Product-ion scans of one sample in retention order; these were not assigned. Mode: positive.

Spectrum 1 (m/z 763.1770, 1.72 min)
Product m/z	int
593.138	95
575.116	239
468.099	114
467.097	340
455.098	181
449.086	261
438.090	100
437.087	276
425.087	362
299.055	90
287.055	154
277.070	212
275.055	217
261.040	78
163.040	625
153.019	462
140.042	80
139.040	999

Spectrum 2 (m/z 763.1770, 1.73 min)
Product m/z	int
593.125	167
576.124	85
575.120	264
468.099	81
467.096	323
455.096	233
449.086	242
438.092	82
437.087	277
426.090	136
425.087	403
299.054	85
287.055	126
277.070	161
275.054	236
163.039	540
153.019	435
139.040	999

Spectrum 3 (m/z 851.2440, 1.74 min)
Product m/z	int
699.167	81
681.162	95
563.118	123
561.139	59
559.121	81
545.109	44
543.128	77
426.091	55
425.086	207
424.078	77
423.071	79
421.095	66
411.105	145
410.096	263
409.091	999
275.053	99
273.038	170
123.045	118

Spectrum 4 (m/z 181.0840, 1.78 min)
Product m/z	int
163.086	21
141.958	320
139.001	89
138.065	23
137.083	46
125.054	85
124.051	999
113.965	54
100.959	24
100.932	82
99.964	26
98.966	79
97.969	660
96.056	67
95.975	26
56.942	33
55.928	22

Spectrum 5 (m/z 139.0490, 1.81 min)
Product m/z	int
121.032	180
120.026	118
111.045	578
109.032	206
102.013	999
100.958	304
99.965	115
98.986	603
98.962	844
97.995	105
97.970	111
96.960	174
93.036	98
86.005	181
80.944	93
79.021	78
76.999	92
60.985	170

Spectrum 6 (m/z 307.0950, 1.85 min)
Product m/z	int
266.980	36
265.975	43
249.872	57
247.061	92
232.917	43
230.916	255
222.981	66
221.986	49
181.047	102
180.960	36
169.053	57
168.917	35
163.039	139
153.056	45
151.042	82
147.048	42
140.042	54
139.040	999

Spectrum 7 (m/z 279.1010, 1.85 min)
Product m/z	int
262.074	175
261.075	665
237.077	438
219.065	539
217.051	140
201.058	61
201.044	98
196.067	128
195.065	999
191.070	121
179.036	72
177.056	98
167.070	350
163.042	101
162.973	64
151.038	88
139.039	235
135.044	106

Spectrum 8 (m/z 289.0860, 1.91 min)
Product m/z	int
271.062	49
205.049	166
179.070	43
179.036	24
163.039	96
151.040	88
140.043	88
139.040	999
123.044	25
111.009	24

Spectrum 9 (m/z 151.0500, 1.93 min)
Product m/z	int
135.049	27
134.030	52
133.028	289
125.058	39
124.048	41
123.045	702
113.964	999
111.985	36
111.969	64
107.048	28
105.035	27
97.062	22
95.048	50
77.039	37
72.937	390
70.959	28
70.941	39

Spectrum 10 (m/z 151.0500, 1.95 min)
Product m/z	int
133.029	57
125.023	35
123.045	187
113.965	999
111.986	30
111.971	91
72.937	512
71.953	21
70.958	27
70.942	24

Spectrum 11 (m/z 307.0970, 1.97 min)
Product m/z	int
247.061	22
223.062	37
195.065	25
181.050	112
169.049	38
163.040	103
151.040	72
140.043	86
139.040	999

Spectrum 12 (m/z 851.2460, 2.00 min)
Product m/z	int
700.166	66
699.168	176
682.163	85
681.158	179
663.151	100
563.120	126
561.137	133
559.123	110
547.124	109
531.125	63
425.087	419
423.070	97
411.105	186
410.095	218
409.092	999
275.055	130
273.040	138
123.044	106

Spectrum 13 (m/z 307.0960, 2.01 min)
Product m/z	int
289.069	20
247.057	29
230.921	27
223.062	41
221.985	26
195.067	25
181.050	118
177.056	25
169.049	47
163.040	102
151.040	66
147.046	38
140.044	87
139.040	999
123.044	30

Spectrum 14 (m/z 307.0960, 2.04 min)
Product m/z	int
289.070	26
230.917	36
223.059	37
195.069	21
182.053	24
181.050	106
169.050	45
163.040	105
151.039	49
147.043	38
140.043	83
139.040	999
123.044	28

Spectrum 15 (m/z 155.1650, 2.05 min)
Product m/z	int
116.008	26
115.962	33
114.966	57
113.964	999
106.996	37
96.962	38
83.085	119
74.080	34
73.939	21
73.076	561
72.937	634

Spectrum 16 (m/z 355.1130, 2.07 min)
Product m/z	int
317.116	73
315.988	63
314.996	249
314.967	61
254.022	78
228.011	66
221.027	76
212.034	73
181.087	62
181.039	60
176.966	126
164.035	73
163.040	999
162.119	66
147.046	144
139.039	384
137.062	323
73.044	64

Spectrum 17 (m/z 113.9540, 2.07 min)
Product m/z	int
100.080	71
89.039	533
81.050	61
77.037	180
75.025	95
74.094	65
73.938	88
72.938	999
72.043	58
69.070	92
67.068	109
67.055	102
59.072	166
58.061	143

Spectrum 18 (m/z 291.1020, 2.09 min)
Product m/z	int
273.077	28
249.076	27
207.066	146
179.071	22
169.051	29
166.059	22
165.056	210
163.040	23
161.061	22
151.040	30
147.045	154
140.043	78
139.075	52
139.040	999
124.048	38
123.045	439

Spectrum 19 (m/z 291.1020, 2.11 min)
Product m/z	int
273.076	25
249.076	27
208.069	22
207.066	155
179.071	21
169.050	30
166.059	23
165.055	207
163.040	27
161.060	25
151.040	32
147.045	169
140.043	85
139.074	36
139.040	999
124.048	37
123.045	446

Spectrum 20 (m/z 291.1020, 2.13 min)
Product m/z	int
273.074	41
249.075	27
208.069	20
207.066	139
181.050	23
179.072	29
169.049	23
166.060	22
165.056	221
163.039	35
161.061	25
151.038	31
147.045	152
140.044	102
139.040	999
124.049	31
123.045	423

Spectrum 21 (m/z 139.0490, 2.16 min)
Product m/z	int
124.047	25
123.043	210
111.074	109
111.055	71
110.072	999
109.041	100
98.962	42
97.041	28
84.066	27
83.061	274
81.046	25
69.045	198

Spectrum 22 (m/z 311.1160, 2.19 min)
Product m/z	int
267.019	65
265.047	101
251.989	56
251.025	285
251.005	66
250.986	70
249.010	83
234.972	47
233.039	103
231.065	102
214.063	95
195.939	52
195.089	80
194.081	999
179.937	69
163.038	81
137.993	49
137.056	53

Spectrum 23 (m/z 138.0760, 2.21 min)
Product m/z	int
136.051	20
124.048	28
123.043	240
122.027	27
111.076	75
111.055	62
111.044	32
110.072	999
109.041	96
100.957	32
98.985	28
98.962	128
97.040	67
83.061	293
81.043	25
69.044	157

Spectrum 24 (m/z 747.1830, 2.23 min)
Product m/z	int
595.109	110
427.102	225
425.087	174
409.091	265
305.065	168
301.070	268
290.073	175
289.070	999
287.056	225
275.055	139
271.059	150
261.076	85
259.060	96
247.061	322
163.039	158
151.039	171
139.040	399
127.039	147

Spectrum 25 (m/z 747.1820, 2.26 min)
Product m/z	int
443.097	401
427.102	232
425.087	381
409.092	385
317.066	264
305.066	662
301.072	220
299.054	134
290.074	170
289.071	999
287.055	652
275.055	290
247.062	328
163.040	176
151.040	276
139.040	471
127.040	243
123.045	218

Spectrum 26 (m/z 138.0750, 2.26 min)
Product m/z	int
123.044	207
122.036	152
122.023	150
121.030	178
111.079	137
111.049	126
111.040	168
110.071	879
109.041	115
100.956	87
98.983	309
98.961	999
97.968	109
96.962	92
94.042	83
93.038	119
83.061	207
69.043	241

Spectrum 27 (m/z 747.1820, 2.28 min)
Product m/z	int
579.114	220
443.097	569
427.098	266
425.086	666
409.090	359
317.066	465
305.066	999
289.070	585
287.056	918
275.054	407
273.075	217
263.056	209
179.036	425
155.033	209
151.039	237
139.039	487
127.039	454
123.044	368

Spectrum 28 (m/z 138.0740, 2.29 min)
Product m/z	int
123.042	212
122.039	129
121.027	108
115.053	97
111.045	319
110.071	742
109.046	72
109.032	90
100.956	167
98.984	583
98.961	999
96.960	133
86.004	235
83.061	244
80.973	159
76.997	82
69.045	256
65.032	95

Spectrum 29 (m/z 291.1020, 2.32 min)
Product m/z	int
277.068	60
273.079	54
249.073	30
231.075	26
231.054	58
207.064	138
179.071	35
165.055	203
163.039	52
161.058	35
151.039	61
147.045	157
140.044	76
139.039	999
137.058	37
127.039	30
124.050	44
123.045	389

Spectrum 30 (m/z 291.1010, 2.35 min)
Product m/z	int
273.078	25
249.076	26
207.065	138
179.071	33
169.050	28
166.059	23
165.055	217
163.040	22
161.060	25
151.040	32
147.045	148
140.043	91
139.040	999
124.048	42
123.045	419

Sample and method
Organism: Camellia sinensis
Material: green tea
Dataset: Interlaboratory Comparison of Untargeted Mass Spectrometry Data Uncovers Underlying Causes for Variability
Keywords: natural products, green tea, comparison
